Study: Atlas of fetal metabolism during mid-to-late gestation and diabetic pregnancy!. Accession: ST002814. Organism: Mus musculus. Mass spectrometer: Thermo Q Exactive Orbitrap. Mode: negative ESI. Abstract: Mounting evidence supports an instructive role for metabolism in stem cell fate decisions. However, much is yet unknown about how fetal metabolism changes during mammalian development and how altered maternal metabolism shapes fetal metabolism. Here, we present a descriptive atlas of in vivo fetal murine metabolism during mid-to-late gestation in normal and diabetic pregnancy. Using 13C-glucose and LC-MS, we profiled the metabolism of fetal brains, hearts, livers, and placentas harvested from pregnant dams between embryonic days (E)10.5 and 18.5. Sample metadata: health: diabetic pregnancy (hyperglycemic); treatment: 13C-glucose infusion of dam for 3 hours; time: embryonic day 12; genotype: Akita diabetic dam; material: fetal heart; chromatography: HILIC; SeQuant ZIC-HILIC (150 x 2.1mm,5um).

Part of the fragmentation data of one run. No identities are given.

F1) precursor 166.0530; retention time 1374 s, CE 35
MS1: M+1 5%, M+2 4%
productMz = [68.9942, 79.9558, 80.9637, 122.9661, 166.0529];
rel = [0.07, 0.40, 0.03, 0.02, 1.00];

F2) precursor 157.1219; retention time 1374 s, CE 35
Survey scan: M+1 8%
productMz = [74.9925, 78.9571, 90.9698, 113.0596, 157.1220];
rel = [0.04, 0.03, 0.72, 0.08, 1.00];

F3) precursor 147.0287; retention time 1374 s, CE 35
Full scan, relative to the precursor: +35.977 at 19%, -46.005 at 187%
productMz = [61.9869, 69.9014, 85.0277, 87.0075, 103.9186, 104.9597, 106.9420, 147.0280];
rel = [0.37, 0.31, 0.39, 0.99, 0.61, 0.35, 0.88, 1.00];

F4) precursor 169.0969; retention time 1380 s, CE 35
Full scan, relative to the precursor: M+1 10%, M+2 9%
productMz = [66.0334, 71.0125, 81.9515, 125.0959, 140.0701, 169.0969];
rel = [0.04, 0.07, 0.05, 0.08, 0.04, 1.00];

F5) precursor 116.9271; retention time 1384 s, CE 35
productMz = [60.9916, 71.0488, 72.9333, 72.9683, 73.0280, 79.9166, 93.0138, 99.9242, 116.9262];
rel = [0.65, 0.06, 0.04, 0.27, 0.56, 0.04, 0.04, 0.23, 1.00];

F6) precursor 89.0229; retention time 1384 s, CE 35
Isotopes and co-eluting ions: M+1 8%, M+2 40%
productMz = [59.0125, 73.0096, 89.0229];
rel = [0.05, 0.05, 1.00];

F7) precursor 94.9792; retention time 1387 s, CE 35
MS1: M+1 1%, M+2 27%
productMz = [76.9685, 94.9791];
rel = [1.00, 0.77];

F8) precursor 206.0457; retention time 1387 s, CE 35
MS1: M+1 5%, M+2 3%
productMz = [79.9559, 166.0530];
rel = [0.07, 1.00];

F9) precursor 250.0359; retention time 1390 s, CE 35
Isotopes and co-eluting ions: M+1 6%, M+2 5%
productMz = [166.0529];
rel = [1.00];

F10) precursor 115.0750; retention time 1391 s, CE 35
productMz = [68.9943, 71.0124, 71.0487, 115.0750];
rel = [0.14, 1.00, 0.12, 0.59];

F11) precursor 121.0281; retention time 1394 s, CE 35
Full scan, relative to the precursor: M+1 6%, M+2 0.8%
productMz = [58.9632, 93.0331, 94.9915, 108.0199, 121.0280];
rel = [0.02, 0.14, 0.46, 0.04, 1.00];

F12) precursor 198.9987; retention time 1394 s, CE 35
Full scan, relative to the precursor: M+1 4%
productMz = [58.9925, 68.9943, 128.9954, 146.9860];
rel = [0.21, 0.24, 1.00, 0.16];

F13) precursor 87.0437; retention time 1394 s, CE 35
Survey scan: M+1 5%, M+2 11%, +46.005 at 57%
productMz = [50.5533, 53.3963, 55.8740, 76.4434, 80.5806, 82.2860, 83.7679, 87.0437];
rel = [0.03, 0.04, 0.04, 0.04, 0.04, 0.05, 0.04, 1.00];

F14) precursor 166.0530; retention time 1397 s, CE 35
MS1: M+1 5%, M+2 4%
productMz = [68.9943, 79.9558, 80.9637, 122.9665, 166.0529];
rel = [0.06, 0.36, 0.03, 0.01, 1.00];

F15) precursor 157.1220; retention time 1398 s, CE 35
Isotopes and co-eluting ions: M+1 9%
productMz = [55.9741, 90.9701, 113.0596, 113.0950, 157.1222];
rel = [0.02, 0.12, 0.07, 0.03, 1.00];

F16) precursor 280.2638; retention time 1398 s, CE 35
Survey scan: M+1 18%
productMz = [58.0284, 77.9348, 80.8776, 100.9588, 280.2630];
rel = [1.00, 0.27, 0.23, 0.28, 0.88];

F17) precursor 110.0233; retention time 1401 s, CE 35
productMz = [84.3233, 89.3235];
rel = [0.94, 1.00];

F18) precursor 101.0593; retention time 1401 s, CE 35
productMz = [57.0332, 59.0125, 59.0236, 59.0486];
rel = [0.71, 1.00, 0.38, 0.15];

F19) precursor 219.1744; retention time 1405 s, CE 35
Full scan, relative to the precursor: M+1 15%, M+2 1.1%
productMz = [219.1156, 219.1401, 219.1745, 219.2116, 219.2175, 219.2589];
rel = [0.01, 0.01, 1.00, 0.01, 0.01, 0.01];

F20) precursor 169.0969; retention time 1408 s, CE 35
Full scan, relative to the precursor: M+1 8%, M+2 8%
productMz = [52.9868, 68.0126, 71.0124, 81.9471, 82.0282, 115.9687, 125.0957, 169.0969];
rel = [0.02, 0.03, 0.08, 0.03, 0.03, 0.03, 0.05, 1.00];

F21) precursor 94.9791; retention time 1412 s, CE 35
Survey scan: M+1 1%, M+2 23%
productMz = [76.9685, 94.9791];
rel = [1.00, 0.80];

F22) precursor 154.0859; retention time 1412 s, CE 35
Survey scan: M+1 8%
productMz = [53.4371, 67.5048, 76.4933, 77.6555, 105.0301, 127.0752, 142.6514, 154.0860];
rel = [0.05, 0.06, 0.07, 0.06, 0.06, 0.08, 0.06, 1.00];

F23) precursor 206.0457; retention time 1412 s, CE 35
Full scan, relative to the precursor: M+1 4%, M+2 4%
productMz = [79.9558, 166.0530];
rel = [0.06, 1.00];

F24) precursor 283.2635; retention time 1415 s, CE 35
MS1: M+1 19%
productMz = [166.0533, 283.2635];
rel = [0.01, 1.00];

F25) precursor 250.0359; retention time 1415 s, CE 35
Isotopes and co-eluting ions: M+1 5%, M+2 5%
productMz = [166.0529];
rel = [1.00];

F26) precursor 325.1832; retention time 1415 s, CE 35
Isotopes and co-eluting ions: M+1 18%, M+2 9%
productMz = [65.0435, 83.9249, 116.8746, 183.0114, 212.1078, 305.1897, 325.1839];
rel = [0.02, 0.03, 0.02, 0.04, 0.04, 0.03, 1.00];

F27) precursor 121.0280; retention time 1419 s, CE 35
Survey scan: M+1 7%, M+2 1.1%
productMz = [54.8931, 57.0536, 93.0332, 94.9916, 121.0281];
rel = [0.03, 0.03, 0.14, 0.24, 1.00];

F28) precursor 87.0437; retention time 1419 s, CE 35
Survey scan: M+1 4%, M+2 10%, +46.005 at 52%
productMz = [69.0559, 71.0483, 87.0437];
rel = [0.03, 0.04, 1.00];

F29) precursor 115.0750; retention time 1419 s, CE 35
productMz = [59.0124, 60.9366, 68.9942, 71.0124, 71.0487, 72.0155, 115.0750];
rel = [0.04, 0.03, 0.12, 1.00, 0.13, 0.04, 0.46];

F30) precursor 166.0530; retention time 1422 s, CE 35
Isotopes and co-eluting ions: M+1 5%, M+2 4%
productMz = [68.9943, 79.9558, 80.9637, 122.9663, 166.0529];
rel = [0.05, 0.36, 0.02, 0.01, 1.00];
